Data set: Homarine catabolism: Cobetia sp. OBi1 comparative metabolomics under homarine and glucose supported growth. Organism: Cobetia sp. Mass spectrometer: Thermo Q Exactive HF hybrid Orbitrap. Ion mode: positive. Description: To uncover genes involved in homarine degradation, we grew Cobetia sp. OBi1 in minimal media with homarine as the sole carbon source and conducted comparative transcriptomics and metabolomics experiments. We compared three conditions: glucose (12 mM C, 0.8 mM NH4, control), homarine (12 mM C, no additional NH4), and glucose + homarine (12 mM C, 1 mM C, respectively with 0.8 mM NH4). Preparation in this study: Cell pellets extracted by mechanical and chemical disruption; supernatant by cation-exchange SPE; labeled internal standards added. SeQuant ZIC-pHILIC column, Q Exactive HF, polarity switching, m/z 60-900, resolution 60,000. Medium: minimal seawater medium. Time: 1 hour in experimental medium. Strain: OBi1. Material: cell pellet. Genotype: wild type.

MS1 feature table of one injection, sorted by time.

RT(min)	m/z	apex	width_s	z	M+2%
1.65	316.212	1.7e4	14	-	-
1.65	272.222	1.1e4	7	-	-
1.65	237.946	1.0e4	23	-	-
1.65	241.180	8.6e3	5	-	-
1.65	193.095	8.0e3	24	-	-
1.65	308.207	8.0e3	8	-	-
1.67	163.075	2.2e4	17	-	-
1.67	360.202	2.1e4	8	-	-
1.67	329.153	1.8e4	7	-	-
1.67	284.186	1.2e4	10	-	-
1.67	172.170	9.8e3	9	-	-
1.68	274.201	1.9e4	15	-	-
1.68	239.128	1.3e4	14	-	-
1.68	101.060	1.3e4	22	-	-
1.68	191.164	1.1e4	6	-	-
1.68	183.078	9.9e3	7	-	-
1.70	158.154	3.3e4	15	-	-
1.70	192.139	1.4e4	12	-	-
1.70	211.133	1.1e4	13	-	-
1.70	280.176	1.0e4	9	-	-
1.70	258.207	8.2e3	11	-	-
1.70	258.170	8.0e3	19	-	-
1.74	299.111	2.8e4	6	-	-
1.74	113.060	2.6e4	17	-	-
1.74	277.129	2.3e4	7	-	-
1.74	217.107	2.1e4	10	-	-
1.74	290.196	1.7e4	37	-	-
1.74	262.165	1.5e4	15	-	-
1.74	207.159	1.4e4	7	-	-
1.74	245.186	1.3e4	5	-	-
1.74	234.134	1.3e4	8	-	-
1.74	181.123	8.6e3	18	-	-
1.75	180.160	5.7e4	14	-	-
1.75	251.186	4.4e4	9	-	-
1.75	149.060	1.6e4	9	-	-
1.75	208.170	1.5e4	25	-	-
1.75	318.191	1.4e4	34	-	-
1.75	350.218	1.2e4	12	-	-
1.75	121.101	1.2e4	36	-	-
1.75	164.107	9.7e3	16	-	-
1.75	288.181	9.5e3	27	-	-
1.75	273.127	9.0e3	10	-	-
1.75	139.112	7.9e3	13	-	-
1.77	266.173	1.4e4	5	-	-
1.77	209.154	1.1e4	17	-	-
1.77	227.164	9.3e3	7	-	-
1.77	207.018	9.1e3	18	-	-
1.77	89.073	8.1e3	24	-	-
1.79	260.186	2.2e4	10	-	-
1.79	180.175	1.7e4	5	-	-
1.79	172.133	9.0e3	20	-	-
1.79	227.059	8.9e3	7	-	-
1.79	195.138	8.5e3	27	-	-
1.79	305.244	8.3e3	5	-	-
1.79	169.086	8.0e3	14	-	-
1.81	302.244	4.3e4	8	-	-
1.81	198.185	3.3e4	8	-	-
1.81	120.081	2.2e4	14	-	-
1.81	123.081	2.0e4	13	-	-
1.81	220.133	1.7e4	20	-	-
1.81	107.071	1.4e4	9	-	-
1.81	564.360	1.4e4	9	-	-
1.81	169.123	1.2e4	9	-	-
1.81	123.117	9.6e3	26	-	-
1.81	237.170	9.5e3	6	-	-
1.81	202.144	9.2e3	12	-	-
1.81	136.112	9.1e3	24	-	-
1.81	188.128	8.9e3	16	-	-
1.81	306.192	8.9e3	39	-	-
1.81	304.212	8.8e3	29	-	-
1.81	163.148	8.8e3	4	-	-
1.81	146.118	8.7e3	7	-	-
1.81	101.116	8.5e3	22	-	-
1.81	424.364	8.2e3	24	-	-
1.82	180.102	4.2e4	8	-	-
1.82	476.307	3.1e4	12	-	-
1.82	149.117	2.2e4	7	-	-
1.82	188.958	1.8e4	22	-	-
1.82	520.333	1.7e4	11	-	-
1.82	183.102	1.7e4	15	-	-
1.82	216.196	1.3e4	12	-	-
1.82	493.327	1.0e4	30	-	-
1.82	182.118	8.3e3	19	-	-
1.82	154.123	8.2e3	86	-	-
1.84	73.065	1.7e4	14	-	-
1.84	190.957	1.7e4	22	-	-
1.84	109.102	1.7e4	34	-	-
1.84	187.080	1.5e4	5	-	-
1.84	174.149	1.4e4	11	-	-
1.84	144.928	8.6e3	43	-	-
1.84	352.233	8.4e3	15	-	-
1.84	274.165	8.3e3	8	-	-
1.86	432.281	5.7e4	10	1	-
1.86	164.074	2.3e4	7	-	-
1.86	231.171	1.9e4	9	-	-
1.86	405.086	1.5e4	7	-	-
1.86	402.137	1.1e4	6	-	-
1.86	245.096	9.3e3	29	-	-
1.88	155.107	1.2e4	28	-	-
1.88	407.093	1.1e4	4	-	-
1.88	400.131	9.7e3	4	-	-
1.89	385.111	5.7e4	8	-	-
1.89	383.103	4.3e4	8	-	-
1.89	193.144	4.0e4	9	-	-
1.89	210.170	2.5e4	9	-	-
1.89	156.139	1.6e4	22	-	-
1.89	184.170	9.7e3	6	-	-
1.89	186.149	9.4e3	7	-	-
1.91	135.102	8.6e4	7	-	-
1.91	212.165	3.6e4	7	-	-
1.91	230.175	3.6e4	8	-	-
1.91	152.128	2.3e4	7	-	-
1.91	218.175	1.6e4	11	-	-
1.91	238.201	1.4e4	7	-	-
1.91	223.154	9.5e3	6	-	-
1.91	120.091	8.1e3	23	-	-
1.93	275.233	2.4e4	7	-	-
1.93	134.090	1.8e4	9	-	-
1.93	202.217	1.3e4	203	-	-
1.93	286.157	1.1e4	11	-	-
1.93	243.207	1.1e4	126	-	-
1.93	310.045	1.1e4	25	-	-
1.93	315.109	9.8e3	9	-	-
1.93	315.158	7.9e3	34	-	-
1.94	219.113	2.2e4	10	-	-
1.94	246.170	1.9e4	26	-	-
1.94	347.243	1.6e4	10	-	-
1.94	123.081	1.5e4	9	-	-
1.94	202.087	1.5e4	10	-	-
1.94	135.097	1.1e4	12	-	-
1.94	243.055	9.4e3	116	-	-
1.94	213.149	9.0e3	10	-	-
1.94	251.985	8.6e3	10	-	-
1.94	228.160	8.4e3	9	-	-
1.94	474.894	8.3e3	19	-	-
1.96	327.201	2.0e4	9	-	-
1.96	230.140	1.9e4	135	-	-
1.96	276.217	9.4e3	6	-	-
1.96	520.356	9.1e3	31	-	-
1.98	143.082	8.3e3	22	-	-
2.00	129.066	7.8e3	6	-	-
2.01	283.175	4.2e4	7	-	-
2.01	262.238	1.4e4	31	-	-
2.01	217.155	1.1e4	4	-	-
2.01	209.139	1.0e4	5	-	-
2.01	141.091	9.4e3	7	-	-
2.01	196.155	9.0e3	6	-	-
2.01	346.223	8.7e3	25	-	-
2.01	136.022	8.5e3	40	-	-
2.01	117.066	8.1e3	21	-	-
2.03	196.097	5.5e4	8	1	-
2.03	192.160	3.8e4	8	-	-
2.03	143.107	3.7e4	8	-	-
2.03	343.296	3.2e4	25	-	-
2.03	248.186	1.9e4	10	-	-
2.03	125.096	1.5e4	11	-	-
2.03	179.128	1.0e4	4	-	-
2.03	137.060	8.4e3	7	-	-
2.03	78.956	8.2e3	22	-	-
2.05	167.107	1.8e4	18	-	-
2.07	136.076	2.3e4	17	-	-
2.07	210.107	9.0e3	6	-	-
2.08	198.149	3.3e4	8	-	-
2.08	177.070	1.9e4	8	-	-
2.10	195.082	8.6e4	7	-	-
2.10	216.160	2.6e4	7	-	-
2.10	261.217	2.2e4	6	-	-
2.10	263.139	8.5e3	10	-	-
2.12	287.114	1.1e4	13	-	-
2.12	130.065	9.7e3	23	-	-
2.13	96.056	2.9e4	21	-	-
2.13	117.103	2.1e4	12	-	-
2.13	237.124	1.4e4	13	-	-
2.13	108.069	1.4e4	77	-	-
2.13	296.141	1.3e4	12	-	-
2.13	220.170	1.2e4	13	-	-
2.13	166.059	8.8e3	11	-	-
2.13	255.091	8.2e3	6	-	-
2.15	85.051	8.6e3	6	-	-
2.17	273.091	2.2e4	8	-	-
2.17	123.081	1.9e4	14	-	-
2.17	362.254	1.7e4	10	-	-
2.17	344.207	1.5e4	12	-	-
2.17	214.050	1.3e4	8	-	-
2.17	148.061	1.2e4	8	-	-
2.17	95.050	1.1e4	73	-	-
2.17	681.484	1.1e4	126	-	-
2.18	240.181	4.6e4	6	-	-
2.18	133.086	2.0e4	11	-	-
2.18	165.113	1.1e4	37	-	-
2.18	177.112	1.0e4	6	-	-
2.18	169.086	9.8e3	17	-	-
2.18	384.359	9.7e3	27	-	-
2.20	409.166	2.4e4	7	-	-
2.20	150.027	9.9e3	85	-	-
2.20	364.234	9.0e3	7	-	-
2.20	237.946	8.9e3	9	-	-
2.20	371.327	8.6e3	18	-	-
2.20	186.186	8.4e3	30	-	-
2.20	193.095	8.0e3	9	-	-
2.22	341.093	8.1e4	6	-	-
2.22	141.066	4.8e4	6	-	-
2.22	142.086	2.0e4	14	-	-
2.22	162.088	1.9e4	6	-	-
2.22	285.131	1.7e4	4	-	-
2.22	232.155	1.6e4	8	-	-
2.22	204.124	1.6e4	8	-	-
2.22	227.128	1.1e4	5	-	-
2.22	182.118	9.6e3	11	-	-
2.22	185.184	9.5e3	7	-	-
2.22	218.154	8.9e3	14	-	-
2.22	475.297	8.7e3	22	-	-
2.22	159.059	8.2e3	4	-	-
2.22	355.102	8.1e3	7	-	-
2.22	275.106	8.1e3	5	-	-
2.24	261.121	3.7e4	11	-	-
2.24	285.201	3.1e4	9	-	-
2.24	315.158	2.1e4	13	-	-
2.24	308.207	2.1e4	5	-	-
2.24	245.139	1.8e4	7	-	-
2.24	363.075	1.4e4	5	-	-
2.24	312.229	1.2e4	7	-	-
2.25	229.155	4.0e4	9	-	-
2.25	138.066	3.7e4	21	-	-
2.25	181.026	3.2e4	5	-	-
2.25	193.134	1.8e4	12	-	-
2.25	463.230	1.8e4	11	-	-
2.25	300.192	1.4e4	8	-	-
2.25	464.236	1.3e4	7	-	-
2.25	85.040	1.1e4	48	-	-
2.25	316.285	1.0e4	11	-	-
2.25	326.208	9.6e3	9	-	-
2.25	240.171	7.9e3	17	-	-
2.27	147.055	6.7e4	13	-	-
2.27	328.165	5.2e4	4	-	-
2.27	254.150	4.2e4	8	-	-
2.27	140.034	3.4e4	5	-	-
2.27	227.139	2.8e4	10	-	-
2.27	280.176	2.8e4	5	-	-
2.27	203.139	2.5e4	4	-	-
2.27	227.176	2.4e4	4	-	-
2.27	217.107	2.1e4	7	-	-
2.27	184.134	1.7e4	5	-	-
2.27	155.107	1.3e4	7	-	-
2.27	249.135	1.2e4	5	-	-
2.27	139.087	1.1e4	10	-	-
2.27	121.076	8.9e3	15	-	-
2.29	174.055	7.9e4	4	-	-
2.29	215.139	7.9e4	5	-	-
2.29	142.123	7.6e4	5	-	-
2.29	267.145	7.5e4	5	-	-
2.29	152.071	7.0e4	4	-	-
2.29	205.065	4.9e4	4	-	-
2.29	110.060	4.7e4	21	-	-
2.29	90.056	4.4e4	5	-	-
2.29	193.103	4.2e4	3	-	-
2.29	124.076	4.2e4	7	-	-
2.29	189.124	4.1e4	4	-	-
2.29	124.112	3.9e4	6	-	-
2.29	89.060	3.9e4	5	-	-
2.29	358.236	3.6e4	5	-	-
2.29	313.178	3.3e4	6	-	-
2.29	153.091	3.1e4	5	-	-
2.29	233.150	3.1e4	5	-	-
2.29	301.121	3.0e4	4	-	-
2.29	286.176	3.0e4	5	-	-
2.29	116.071	3.0e4	11	-	-
2.29	166.087	2.9e4	6	-	-
2.29	125.096	2.5e4	4	-	-
2.29	210.112	2.2e4	5	-	-
2.29	120.081	2.2e4	15	-	-
2.29	187.144	2.2e4	5	-	-
2.29	287.136	2.1e4	4	-	-
2.29	228.123	2.0e4	5	-	-
2.29	123.081	1.6e4	7	-	-
2.29	276.181	1.6e4	5	-	-
2.29	306.192	1.6e4	13	-	-
2.29	152.107	1.6e4	14	-	-
2.29	107.086	1.5e4	12	-	-
2.29	200.128	1.4e4	8	-	-
2.29	166.098	1.4e4	86	-	-
2.29	172.097	1.3e4	23	-	-
2.29	211.108	1.3e4	18	-	-
2.29	186.113	1.2e4	14	-	-
2.29	158.081	1.1e4	11	-	-
2.29	198.113	1.1e4	26	-	-
2.29	334.223	1.1e4	17	-	-
2.29	105.070	9.5e3	6	-	-
2.29	82.066	9.0e3	122	-	-
2.29	244.155	7.9e3	6	-	-
2.30	670.373	6.7e4	8	1	-
2.30	247.167	6.3e4	5	-	-
2.30	259.075	3.7e4	5	-	-
2.30	277.086	3.2e4	4	-	-
2.30	154.086	2.8e4	9	-	-
2.30	258.280	2.2e4	22	-	-
2.30	257.104	2.2e4	11	-	-
2.30	330.264	1.9e4	12	-	-
2.30	676.249	1.5e4	5	-	-
2.30	320.207	1.0e4	8	-	-
2.30	160.097	9.8e3	35	-	-
2.30	144.102	9.3e3	62	-	-
2.30	143.082	8.9e3	79	-	-
2.30	123.100	8.8e3	48	-	-
2.32	219.098	3.7e4	5	-	-
2.32	315.301	2.4e4	23	-	-
2.32	191.111	1.7e4	22	-	-
2.32	299.067	1.7e4	6	-	-
2.32	147.081	1.2e4	153	-	-
2.32	94.046	9.6e3	18	-	-
2.32	164.093	9.0e3	6	-	-
2.34	230.248	7.1e4	157	-	-
2.34	647.297	3.8e4	10	1	-
2.34	108.058	1.0e4	123	-	-
2.34	150.027	1.0e4	57	-	-
2.35	127.073	7.6e4	262	-	-
2.35	237.912	5.8e4	57	-	-
2.35	103.956	3.2e4	145	-	-
2.35	164.067	2.3e4	30	-	-
2.35	329.280	2.1e4	95	-	-
2.35	145.979	1.7e4	38	-	-
2.35	193.095	1.5e4	22	-	-
2.35	234.918	1.5e4	37	-	-
2.35	198.124	1.3e4	19	-	-
2.35	445.166	9.9e3	18	-	-
2.35	429.016	9.9e3	22	-	-
2.35	156.991	9.6e3	17	-	-
2.35	218.154	8.3e3	4	-	-
2.37	162.009	5.8e4	190	-	-
2.37	235.081	1.7e4	77	-	-
2.37	123.041	1.4e4	29	-	-
2.37	135.048	1.2e4	42	-	-
2.37	384.146	1.1e4	47	-	-
2.37	112.112	9.9e3	77	-	-
2.37	100.040	9.5e3	102	-	-
2.37	92.071	9.5e3	17	-	-
2.37	120.091	9.4e3	59	-	-
2.37	208.181	9.3e3	21	-	-
2.37	272.259	8.2e3	14	-	-
2.37	130.123	8.1e3	16	-	-
2.40	250.942	2.5e4	48	-	-
2.40	139.018	1.6e4	35	-	-
2.40	237.947	1.2e4	60	-	-
2.40	239.945	1.1e4	49	-	-
2.42	130.967	2.3e4	47	-	-
2.42	423.183	1.7e4	26	-	-
2.42	189.020	1.3e4	92	-	-
2.42	78.956	1.1e4	17	-	-
2.44	164.007	2.6e4	107	-	-
2.44	123.081	1.7e4	23	-	-
2.44	219.899	1.3e4	31	-	-
2.44	181.109	8.5e3	9	-	-
2.45	139.050	2.8e4	38	-	-
2.45	324.846	1.5e4	26	-	-
2.45	221.898	1.2e4	43	-	-
2.45	444.867	1.2e4	37	-	-
2.45	192.889	1.0e4	37	-	-
2.45	335.165	9.1e3	18	-	-
2.45	136.022	8.9e3	8	-	-
2.45	456.027	8.4e3	8	-	-
2.47	145.986	7.8e4	323	-	-
2.47	399.110	2.6e4	84	-	-
2.47	252.940	2.3e4	48	-	-
2.47	105.954	1.7e4	51	-	-
2.47	442.869	1.4e4	28	-	-
2.47	231.252	1.3e4	30	-	-
2.47	126.055	1.2e4	19	-	-
2.47	322.848	1.2e4	34	-	-
2.47	145.097	1.1e4	149	-	-
2.47	166.059	1.1e4	120	-	-
2.47	170.970	9.3e3	15	-	-
2.47	194.887	9.0e3	19	-	-
2.47	208.155	8.4e3	9	-	-
2.47	107.090	8.2e3	25	-	-
2.49	400.888	1.4e4	21	-	-
2.49	132.965	1.2e4	44	-	-
2.49	234.186	9.8e3	9	-	-
2.49	443.032	9.5e3	14	-	-
2.49	122.060	8.2e3	33	-	-
2.50	299.101	1.2e4	20	-	-
2.50	140.986	1.0e4	33	-	-
2.50	67.042	8.7e3	17	-	-
2.50	456.884	7.8e3	41	-	-
2.52	120.066	1.6e4	19	-	-
2.52	243.207	8.4e3	8	-	-
2.54	139.058	8.2e3	16	-	-
2.56	364.233	7.9e3	12	-	-
2.59	161.092	2.4e4	34	-	-
2.61	135.102	9.4e3	9	-	-
2.61	125.043	9.2e3	31	-	-
2.61	228.233	8.6e3	30	-	-
2.61	211.108	8.5e3	8	-	-
2.61	227.046	8.1e3	19	-	-
2.62	170.093	5.0e4	42	-	-
2.62	354.052	4.1e4	147	-	-
2.62	182.191	8.5e3	22	-	-
2.64	157.170	3.5e4	98	-	-
2.64	146.060	1.5e4	25	-	-
2.64	124.059	1.0e4	19	-	-
2.64	153.102	8.1e3	17	-	-
